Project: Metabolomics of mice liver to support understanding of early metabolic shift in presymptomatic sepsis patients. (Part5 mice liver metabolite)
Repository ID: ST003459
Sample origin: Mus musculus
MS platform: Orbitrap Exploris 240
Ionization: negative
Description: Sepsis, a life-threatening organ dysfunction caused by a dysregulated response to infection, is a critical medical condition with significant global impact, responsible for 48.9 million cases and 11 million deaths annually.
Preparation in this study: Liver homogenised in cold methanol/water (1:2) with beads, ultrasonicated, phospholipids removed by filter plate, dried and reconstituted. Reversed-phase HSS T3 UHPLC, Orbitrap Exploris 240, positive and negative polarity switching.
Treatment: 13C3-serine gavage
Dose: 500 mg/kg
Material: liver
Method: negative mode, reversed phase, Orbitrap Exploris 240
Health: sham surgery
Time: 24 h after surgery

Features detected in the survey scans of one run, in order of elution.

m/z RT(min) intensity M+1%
468.320 6.33 6.8e4 -
438.074 6.33 6.2e4 -
748.867 6.33 5.9e4 104
356.144 6.33 5.4e4 -
100.934 6.35 3.4e5 -
290.115 6.35 3.0e5 -
687.312 6.35 7.5e4 53
462.182 6.36 3.5e5 23
676.325 6.36 2.7e5 74
165.019 6.36 2.3e5 -
473.187 6.36 6.6e4 -
639.363 6.36 4.7e4 -
910.465 6.36 4.5e4 -
395.170 6.36 4.5e4 -
724.880 6.36 4.4e4 89
508.191 6.37 9.8e4 -
121.029 6.37 9.7e4 -
505.192 6.37 8.5e4 -
804.899 6.37 7.3e4 -
845.440 6.37 7.1e4 73
394.198 6.37 6.3e4 -
427.175 6.37 5.6e4 -
471.189 6.37 4.9e4 -
327.135 6.38 3.0e5 -
408.062 6.38 1.8e5 -
331.141 6.38 1.6e5 -
398.034 6.38 1.2e5 -
317.126 6.38 1.2e5 -
193.877 6.38 1.1e5 -
772.462 6.38 5.6e4 -
485.223 6.38 5.5e4 -
259.130 6.38 4.9e4 -
487.203 6.38 4.8e4 -
388.005 6.38 4.4e4 -
364.188 6.39 2.5e5 20
808.477 6.39 9.1e4 93
630.289 6.39 9.0e4 -
831.981 6.39 5.8e4 -
401.204 6.39 5.7e4 -
152.978 6.39 4.5e4 -
344.219 6.40 5.2e4 -
277.123 6.41 3.0e5 -
274.120 6.41 1.5e5 -
372.214 6.41 7.4e4 -
315.096 6.41 7.1e4 -
619.274 6.41 6.8e4 -
358.198 6.41 5.6e4 -
313.100 6.42 1.8e5 -
300.193 6.42 1.3e5 -
699.405 6.42 1.3e5 -
385.246 6.42 1.2e5 -
418.124 6.42 1.1e5 -
537.241 6.42 9.7e4 -
340.118 6.42 9.6e4 -
499.239 6.42 8.4e4 -
834.484 6.42 7.8e4 -
962.507 6.42 7.5e4 -
414.186 6.42 6.5e4 -
478.181 6.42 6.1e4 -
403.047 6.42 5.8e4 -
334.177 6.42 4.8e4 -
390.170 6.44 1.3e5 -
832.469 6.44 1.3e5 35
784.379 6.44 8.9e4 93
804.425 6.44 5.5e4 -
740.406 6.44 4.6e4 -
438.073 6.45 2.0e5 -
407.144 6.45 2.0e5 -
588.251 6.45 1.3e5 -
428.044 6.45 1.2e5 -
510.234 6.45 1.2e5 -
383.047 6.45 1.1e5 -
393.075 6.45 1.0e5 -
422.193 6.45 7.3e4 -
528.230 6.45 6.1e4 -
377.041 6.46 3.6e5 12
367.013 6.46 2.8e5 -
268.096 6.46 2.7e5 -
158.082 6.46 2.4e5 -
366.180 6.46 1.7e5 -
331.036 6.46 1.6e5 -
332.125 6.46 1.6e5 -
393.200 6.46 1.0e5 -
356.984 6.46 9.3e4 -
270.093 6.46 8.3e4 -
369.010 6.46 7.9e4 -
562.289 6.46 7.4e4 -
278.125 6.46 7.0e4 -
346.112 6.46 5.4e4 -
314.209 6.47 1.5e5 -
213.964 6.47 1.4e5 -
428.288 6.47 8.7e4 -
389.223 6.47 6.9e4 -
428.201 6.47 5.9e4 -
357.214 6.48 2.9e5 -
378.065 6.48 2.0e5 -
348.160 6.48 1.1e5 -
343.096 6.48 8.3e4 -
476.169 6.48 7.2e4 -
375.171 6.49 1.2e5 -
332.165 6.49 1.2e5 -
350.172 6.49 8.3e4 -
754.447 6.50 2.9e5 32
514.289 6.50 2.4e5 -
468.283 6.50 1.8e5 -
527.266 6.50 1.3e5 -
361.053 6.50 1.3e5 -
329.115 6.50 1.3e5 -
385.993 6.50 1.1e5 -
297.106 6.50 5.9e4 -
318.110 6.51 1.2e5 -
271.166 6.51 1.2e5 -
793.436 6.51 6.4e4 -
307.130 6.52 3.4e5 -
377.133 6.52 3.1e5 -
385.246 6.52 2.8e5 15
499.239 6.52 2.4e5 26
363.065 6.52 2.4e5 -
331.128 6.52 2.3e5 -
544.300 6.52 1.8e5 -
353.036 6.52 1.7e5 -
388.005 6.52 1.6e5 -
522.207 6.52 1.6e5 -
389.013 6.52 1.5e5 -
421.223 6.52 1.4e5 -
392.219 6.52 1.4e5 -
230.997 6.52 1.2e5 -
399.115 6.52 1.0e5 -
390.002 6.52 9.0e4 -
478.181 6.52 8.5e4 32
628.334 6.52 8.4e4 -
448.242 6.52 8.4e4 -
796.362 6.52 7.9e4 35
471.209 6.52 7.4e4 -
391.009 6.52 7.3e4 -
400.164 6.52 7.3e4 -
399.273 6.52 7.1e4 -
404.069 6.52 7.1e4 -
362.056 6.52 6.5e4 -
257.049 6.52 5.6e4 -
575.295 6.52 4.5e4 -
608.364 6.52 4.3e4 -
709.878 6.53 1.2e5 103
364.188 6.53 1.1e5 22
440.035 6.53 1.0e5 -
341.968 6.53 1.0e5 -
625.230 6.53 7.4e4 -
867.455 6.53 7.3e4 -
331.939 6.53 5.8e4 -
112.989 6.53 5.5e4 -
430.006 6.53 5.2e4 -
380.230 6.53 4.8e4 -
489.236 6.54 3.2e5 -
358.198 6.54 2.2e5 -
535.203 6.54 1.3e5 -
188.093 6.54 1.1e5 -
419.197 6.56 2.6e5 -
780.918 6.56 1.2e5 103
485.224 6.56 1.0e5 -
457.191 6.56 9.7e4 -
533.191 6.56 8.4e4 -
407.207 6.56 5.4e4 -
655.325 6.57 1.1e5 -
779.388 6.57 1.0e5 103
295.130 6.57 9.6e4 -
501.218 6.57 5.7e4 -
423.202 6.57 5.3e4 -
632.319 6.58 3.4e5 36
330.204 6.58 2.9e5 -
642.347 6.58 2.5e5 36
659.338 6.58 2.2e5 31
599.198 6.58 1.2e5 -
472.278 6.58 1.1e5 -
472.058 6.58 8.8e4 -
596.342 6.58 8.4e4 -
430.181 6.58 7.9e4 -
521.182 6.58 7.6e4 -
931.454 6.59 2.9e5 53
316.188 6.59 2.7e5 17
571.314 6.59 1.6e5 -
369.044 6.59 1.3e5 -
458.262 6.59 7.1e4 -
395.122 6.59 6.6e4 -
427.060 6.59 5.7e4 -
505.303 6.59 4.8e4 -
187.007 6.59 4.6e4 -
544.372 6.60 3.4e5 -
576.239 6.60 3.2e5 41
311.159 6.60 2.7e5 -
333.068 6.60 2.2e5 -
368.036 6.60 2.1e5 -
414.186 6.60 1.9e5 18
379.146 6.60 1.4e5 -
386.099 6.60 1.4e5 -
342.088 6.60 1.4e5 -
370.033 6.60 1.2e5 -
578.357 6.60 1.2e5 -
345.096 6.60 1.2e5 -
384.099 6.60 1.1e5 -
411.084 6.60 1.1e5 -
713.422 6.60 1.1e5 -
334.178 6.60 1.0e5 24
371.041 6.60 9.4e4 -
359.140 6.60 9.2e4 -
489.027 6.60 8.7e4 -
279.148 6.60 8.1e4 -
653.400 6.60 7.7e4 -
401.071 6.60 7.6e4 -
456.081 6.60 6.9e4 -
328.150 6.60 6.8e4 -
287.179 6.60 6.4e4 -
335.065 6.60 5.7e4 -
332.060 6.60 5.6e4 -
458.211 6.60 5.5e4 -
347.092 6.60 5.3e4 -
376.070 6.60 5.2e4 -
392.050 6.60 4.9e4 -
372.100 6.60 4.9e4 -
336.170 6.60 4.6e4 -
344.183 6.61 2.2e5 -
644.306 6.61 1.4e5 47
286.177 6.61 1.4e5 -
480.139 6.61 1.1e5 -
501.247 6.61 9.6e4 -
370.154 6.61 9.2e4 -
448.170 6.61 6.3e4 -
392.219 6.61 5.6e4 -
380.196 6.61 4.9e4 -
371.266 6.62 2.0e5 24
399.273 6.62 1.9e5 -
407.193 6.62 1.4e5 -
333.113 6.62 1.0e5 -
348.193 6.62 6.5e4 -
380.230 6.62 6.4e4 -
719.410 6.62 6.2e4 -
681.318 6.62 5.4e4 -
525.341 6.63 1.8e5 -
754.401 6.63 8.7e4 82
705.407 6.63 7.8e4 -
259.130 6.64 2.6e5 -
489.124 6.64 1.0e5 -
411.108 6.64 9.2e4 -
421.209 6.64 6.8e4 -
396.154 6.64 6.6e4 -
357.214 6.64 6.2e4 -
229.119 6.64 5.3e4 -
326.209 6.66 3.1e5 15
897.452 6.66 2.0e5 101
430.181 6.66 1.6e5 -
279.084 6.66 1.4e5 -
865.019 6.66 1.1e5 98
440.202 6.66 1.0e5 -
474.171 6.66 9.7e4 -
888.022 6.66 6.2e4 -
360.178 6.66 5.9e4 -
328.224 6.67 2.6e5 -
575.266 6.67 2.0e5 -
314.209 6.67 1.9e5 -
360.214 6.67 1.8e5 22
350.185 6.67 1.4e5 -
428.202 6.67 1.3e5 -
371.230 6.67 1.0e5 -
443.252 6.67 9.6e4 -
159.066 6.67 9.3e4 -
241.119 6.67 8.5e4 -
429.236 6.67 8.1e4 -
442.267 6.67 6.8e4 -
548.270 6.68 1.9e5 -
558.388 6.68 1.6e5 -
456.283 6.68 1.4e5 -
445.231 6.68 1.2e5 -
392.183 6.68 1.0e5 -
376.070 6.68 6.6e4 -
311.159 6.69 3.4e5 -
333.068 6.69 2.4e5 -
368.036 6.69 1.9e5 -
379.146 6.69 1.7e5 -
384.099 6.69 1.6e5 -
386.099 6.69 1.5e5 -
342.088 6.69 1.4e5 -
619.307 6.69 1.4e5 -
411.084 6.69 1.3e5 -
369.044 6.69 1.2e5 -
370.033 6.69 1.1e5 -
279.148 6.69 1.1e5 -
670.312 6.69 1.1e5 106
328.149 6.69 1.0e5 -
702.395 6.69 1.0e5 -
540.262 6.69 1.0e5 -
529.299 6.69 9.8e4 -
371.041 6.69 9.5e4 -
489.027 6.69 9.5e4 -
293.114 6.69 9.1e4 -
401.071 6.69 7.6e4 -
456.081 6.69 7.6e4 -
287.179 6.69 7.5e4 -
332.060 6.69 6.2e4 -
392.050 6.69 5.2e4 -
102.949 6.70 3.2e5 -
539.291 6.70 2.0e5 -
364.188 6.70 1.7e5 -
505.304 6.70 1.7e5 -
286.177 6.70 1.6e5 -
699.864 6.70 8.8e4 82
487.108 6.70 8.3e4 -
409.091 6.70 5.9e4 -
373.115 6.70 5.3e4 -
472.174 6.71 3.4e5 -
366.180 6.71 2.4e5 -
393.199 6.71 1.7e5 36
657.845 6.71 1.6e5 66
543.307 6.71 1.4e5 -
621.324 6.71 1.3e5 -
503.180 6.71 1.1e5 -
440.035 6.71 9.9e4 -
429.121 6.71 9.4e4 -
389.186 6.71 9.3e4 -
368.177 6.71 9.1e4 -
641.342 6.71 8.5e4 87
549.270 6.71 7.5e4 -
570.327 6.71 6.7e4 -
398.191 6.71 6.1e4 -
421.177 6.71 5.9e4 -
513.254 6.72 2.3e5 -
435.239 6.72 1.5e5 -
462.257 6.72 7.6e4 -
608.367 6.72 6.3e4 -
479.299 6.73 1.4e5 -
332.165 6.73 1.3e5 -
415.220 6.73 1.2e5 -
405.251 6.73 1.1e5 27
406.235 6.73 1.0e5 21
225.008 6.73 9.4e4 -
431.194 6.73 6.4e4 -
131.071 6.73 5.1e4 -
446.158 6.73 4.5e4 -
350.172 6.74 1.8e5 -
371.230 6.74 1.7e5 -
121.029 6.74 1.1e5 -
227.104 6.74 6.0e4 -
426.168 6.74 5.4e4 -
428.252 6.74 5.0e4 -
341.935 6.74 4.5e4 -
334.177 6.75 1.6e5 24
879.446 6.75 1.3e5 77
320.162 6.75 1.1e5 -
563.297 6.75 9.6e4 -
207.012 6.75 9.4e4 -
753.882 6.75 9.0e4 86
414.180 6.75 8.9e4 -
401.241 6.75 8.6e4 -
452.238 6.75 8.1e4 -
537.293 6.75 8.0e4 -
374.222 6.75 7.4e4 -
641.313 6.75 7.3e4 -
384.250 6.75 7.2e4 -
424.209 6.75 6.4e4 -
300.136 6.75 6.1e4 -
573.326 6.75 5.6e4 -
413.241 6.75 4.5e4 -
391.149 6.76 2.7e5 -
345.143 6.76 1.6e5 -
659.363 6.76 1.5e5 -
784.440 6.76 1.4e5 -
372.214 6.76 1.4e5 -
413.131 6.76 1.1e5 -
367.052 6.76 1.0e5 -
420.083 6.76 7.7e4 -
570.276 6.76 7.5e4 -
478.212 6.76 4.3e4 -
822.485 6.78 2.5e5 93
307.130 6.78 2.4e5 -
377.081 6.78 1.8e5 -
360.193 6.78 1.8e5 29
414.046 6.78 1.2e5 -
151.040 6.78 1.2e5 -
624.373 6.78 9.3e4 -
403.028 6.78 7.2e4 -
379.081 6.78 6.6e4 -
585.294 6.78 6.2e4 -
612.338 6.78 4.7e4 -
159.066 6.79 1.1e5 -
677.425 6.79 1.1e5 41
711.377 6.79 1.0e5 -
115.076 6.79 6.9e4 -
472.243 6.79 6.6e4 -
735.418 6.79 5.4e4 -
766.914 6.79 5.0e4 -
496.209 6.80 2.9e5 -
492.196 6.80 2.1e5 23
479.218 6.80 1.7e5 -
344.219 6.80 1.7e5 -
458.244 6.80 1.1e5 -
304.130 6.80 1.1e5 -
138.907 6.80 1.1e5 -
314.172 6.80 9.6e4 -
453.226 6.80 5.6e4 -
687.856 6.80 5.3e4 -
923.995 6.80 4.6e4 106
805.423 6.80 4.4e4 140
